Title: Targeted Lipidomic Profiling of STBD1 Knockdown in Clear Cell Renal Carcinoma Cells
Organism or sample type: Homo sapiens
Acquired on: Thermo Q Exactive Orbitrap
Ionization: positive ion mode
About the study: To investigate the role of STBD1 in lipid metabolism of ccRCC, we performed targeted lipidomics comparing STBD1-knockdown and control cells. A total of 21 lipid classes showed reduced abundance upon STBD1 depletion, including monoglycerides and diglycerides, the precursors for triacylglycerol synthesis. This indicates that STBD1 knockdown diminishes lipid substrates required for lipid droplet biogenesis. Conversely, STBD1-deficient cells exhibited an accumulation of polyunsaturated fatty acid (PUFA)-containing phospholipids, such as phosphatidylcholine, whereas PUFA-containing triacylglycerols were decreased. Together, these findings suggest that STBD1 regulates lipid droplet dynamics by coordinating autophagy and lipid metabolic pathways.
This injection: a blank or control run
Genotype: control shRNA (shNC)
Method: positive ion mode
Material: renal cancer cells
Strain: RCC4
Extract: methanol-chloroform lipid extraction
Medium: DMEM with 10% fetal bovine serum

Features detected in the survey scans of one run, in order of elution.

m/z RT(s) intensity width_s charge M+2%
880.8704 1034 1.2e5 5 - -
916.8693 1034 1.1e5 8 1 -
900.8078 1034 4.6e4 6 - -
330.3367 1034 4.0e4 75 - -
681.4833 1034 3.3e4 18 - -
517.3361 1034 2.9e4 199 - -
921.8245 1034 2.9e4 11 1 -
206.1904 1034 2.6e4 65 - -
221.1536 1034 2.6e4 175 - -
213.1849 1034 2.4e4 209 - -
227.1641 1034 2.4e4 108 - -
388.2543 1034 2.2e4 114 - -
478.8441 1034 2.1e4 36 - -
686.2013 1035 1.9e4 11 - -
991.8672 1037 2.7e5 6 1 -
1012.9269 1037 1.9e5 8 1 42
1044.9901 1037 1.3e5 5 1 -
1030.9739 1037 9.5e4 8 1 -
1002.9411 1037 8.2e4 11 1 -
1017.8839 1037 4.1e4 6 1 -
943.8876 1037 3.7e4 10 - -
447.3474 1037 1.7e4 189 - -
878.8545 1039 2.2e5 6 1 -
607.5668 1039 1.9e5 8 1 -
1018.9731 1039 1.7e5 6 - -
992.9569 1039 1.3e5 5 - -
978.9418 1039 1.2e5 8 - -
1004.9569 1039 1.1e5 6 1 -
976.9235 1039 1.1e5 10 1 -
950.9074 1039 9.8e4 10 - -
968.9014 1039 8.3e4 6 1 -
633.5824 1039 5.2e4 5 - -
904.8704 1039 5.1e4 8 - -
606.5922 1039 4.9e4 10 - -
987.0428 1039 4.2e4 26 1 -
712.7081 1039 4.2e4 13 - -
391.3418 1039 2.3e4 205 - -
371.2430 1039 2.3e4 191 - -
257.2668 1039 2.0e4 194 - -
290.2842 1039 1.8e4 194 - -
366.3733 1039 1.8e4 166 - -
457.4368 1039 1.7e4 192 - -
277.9100 1039 1.7e4 29 - -
852.8388 1040 1.4e5 8 1 -
579.5711 1040 1.0e5 6 - -
566.6235 1040 3.2e4 11 - -
1000.9278 1042 1.0e5 10 1 -
974.9119 1044 3.0e5 7 1 -
948.8960 1044 2.8e5 7 1 -
580.6398 1044 1.2e5 5 1 -
369.3518 1044 1.1e5 8 - -
953.8510 1044 5.5e4 7 - -
1064.9579 1044 4.1e4 8 - -
1038.9393 1044 3.8e4 18 1 -
918.8860 1045 2.6e5 7 1 32
591.5718 1045 1.1e5 7 - -
537.5245 1045 1.1e5 8 - -
923.8407 1045 1.1e5 7 - -
923.8843 1045 8.0e4 7 - -
563.5406 1045 7.5e4 7 - -
944.9023 1045 5.4e4 5 1 -
715.2258 1045 2.2e4 16 - -
580.5387 1047 9.1e4 8 - -
624.6294 1047 2.4e4 178 - -
328.3211 1047 2.0e4 144 - -
417.2179 1047 1.9e4 199 - -
480.8411 1047 1.7e4 11 - -
845.9168 1048 2.4e5 8 1 19
1073.0214 1048 1.0e5 5 - -
1059.0059 1048 6.6e4 8 - -
1040.9562 1048 5.7e4 10 1 -
1031.9776 1048 4.1e4 5 - -
243.1591 1048 2.2e4 210 - -
213.1485 1048 1.8e4 121 - -
286.3105 1048 1.7e4 187 - -
1047.0052 1050 1.6e5 5 1 -
1032.9894 1050 1.2e5 7 1 -
689.6450 1050 9.0e4 7 - -
663.6288 1050 8.6e4 6 - -
1004.9558 1050 8.4e4 6 1 -
906.8863 1050 5.6e4 7 1 -
661.6137 1050 3.5e4 5 - -
469.3924 1050 2.1e4 191 - -
225.2212 1050 1.9e4 191 - -
226.1801 1052 3.8e4 212 - -
356.3524 1052 2.3e4 187 - -
1028.9586 1053 4.4e4 10 - -
976.9278 1055 2.6e5 7 1 -
1002.9435 1055 1.7e5 8 1 -
760.8275 1055 1.1e5 5 - -
1066.9710 1055 2.2e4 15 - -
369.3518 1056 2.6e5 7 1 -
946.9177 1056 1.6e5 7 1 -
950.9120 1056 1.3e5 8 1 -
594.6555 1056 7.8e4 8 - -
537.5242 1056 7.4e4 8 - -
630.6431 1056 3.7e4 7 2 -
621.6182 1058 1.7e5 10 1 -
608.6712 1058 1.3e5 10 1 -
1042.9740 1058 1.3e5 10 1 -
565.5559 1058 1.1e5 7 - -
207.1744 1058 1.9e4 199 - -
686.2019 1058 1.8e4 176 - -
995.8987 1060 2.8e5 5 1 -
1021.9141 1060 1.4e5 7 - -
1061.0208 1060 6.4e4 7 1 -
1087.0358 1060 2.5e4 8 - -
288.2533 1060 2.1e4 210 - -
340.3486 1060 1.9e4 152 - -
1049.0213 1061 7.1e4 5 - -
786.6013 1061 2.0e4 49 - -
890.8908 1063 2.3e5 6 - -
1004.9580 1065 1.0e5 6 1 -
1030.9742 1065 4.4e4 6 1 -
948.9317 1066 2.8e5 5 - -
675.6655 1066 1.4e5 5 - -
978.9429 1066 7.5e4 6 - -
578.6299 1066 5.0e4 6 2 -
1156.2518 1066 2.7e4 6 - -
622.6868 1068 7.9e4 10 1 -
537.5242 1068 7.0e4 6 - -
1044.9902 1069 1.5e5 7 1 -
369.3517 1071 3.5e5 7 1 -
691.6605 1071 2.0e4 10 - -
976.9641 1076 1.5e5 6 - -
636.7024 1076 8.1e4 8 1 -
565.5558 1076 6.6e4 6 - -
650.7181 1078 1.5e5 6 1 -
1073.0219 1078 6.5e4 5 - -
1047.0050 1079 1.0e5 12 1 -
599.6351 1081 7.2e4 7 2 -
369.3518 1083 2.8e5 5 1 -
664.7333 1084 7.3e4 12 - -
1075.0363 1086 6.4e4 10 - -
211.1329 1086 1.8e4 189 - -
678.7494 1089 1.3e5 7 1 -
692.7650 1089 1.1e5 8 1 -
706.7807 1094 4.0e4 10 1 -
221.1900 1096 1.8e4 181 - -
720.7963 1099 7.6e4 7 - -
734.8119 1099 5.2e4 7 1 -
210.0796 1101 1.9e4 147 - -
276.1959 1104 4.9e4 242 - -
748.8274 1104 2.4e4 10 1 -
459.7130 1104 1.7e4 150 - -
477.3802 1106 2.3e4 220 - -
776.8587 1107 2.9e4 10 - -
762.8435 1109 4.0e4 8 - -
430.6970 1111 2.0e4 145 - -
383.2794 1112 1.7e4 184 - -
475.2982 1114 1.8e4 150 - -
258.8178 1116 3.7e4 163 - -
399.7572 1117 2.6e4 132 - -
374.7352 1117 2.5e4 148 - -
804.8902 1117 1.8e4 8 - -
311.1265 1119 2.6e4 94 - -
256.8206 1120 7.1e4 174 - -
223.8840 1120 1.9e4 157 - -
219.1743 1120 1.8e4 179 - -
225.2092 1122 3.3e4 173 - -
455.3882 1122 2.1e4 174 - -
372.7382 1124 2.3e4 152 - -
336.3261 1125 3.0e4 209 - -
281.8427 1127 3.6e4 160 - -
316.7766 1127 1.7e4 144 - -
254.8236 1129 5.8e4 171 - -
241.2219 1130 3.7e4 157 - -
314.7794 1130 2.1e4 124 - -
209.1901 1130 1.7e4 173 - -
432.6942 1134 2.2e4 148 - -
497.4241 1135 3.5e4 210 - -
341.7984 1137 2.0e4 161 - -
251.2369 1137 1.7e4 150 - -
457.7160 1145 2.0e4 141 - -
283.8398 1151 4.1e4 178 - -
235.1692 1160 1.8e4 186 - -
718.7682 1163 6.0e4 8 2 -
1436.5293 1163 2.9e4 10 1 -
445.1204 1168 1.8e4 71 - -
570.4582 1170 1.2e5 249 - -
442.4007 1170 4.3e4 99 - -
659.5140 1170 2.7e4 202 - -
672.5257 1170 2.5e4 173 - -
469.4049 1170 2.3e4 136 - -
242.2478 1173 1.7e4 186 - -
327.2166 1178 1.8e4 184 - -
324.8083 1178 1.7e4 147 - -
513.4196 1179 2.8e4 221 - -
736.5435 1179 1.9e4 173 - -
228.1050 1181 1.9e5 150 - -
296.2302 1181 1.7e4 196 - -
489.3045 1181 1.7e4 184 - -
217.0447 1183 2.4e4 197 - -
221.1172 1183 1.7e4 139 - -
280.2635 1186 2.6e4 237 - -
354.2702 1188 1.8e4 160 - -
342.1916 1194 1.9e4 112 - -
239.2248 1199 9.1e4 182 - -
344.2280 1199 2.3e4 211 - -
325.2737 1199 1.9e4 189 - -
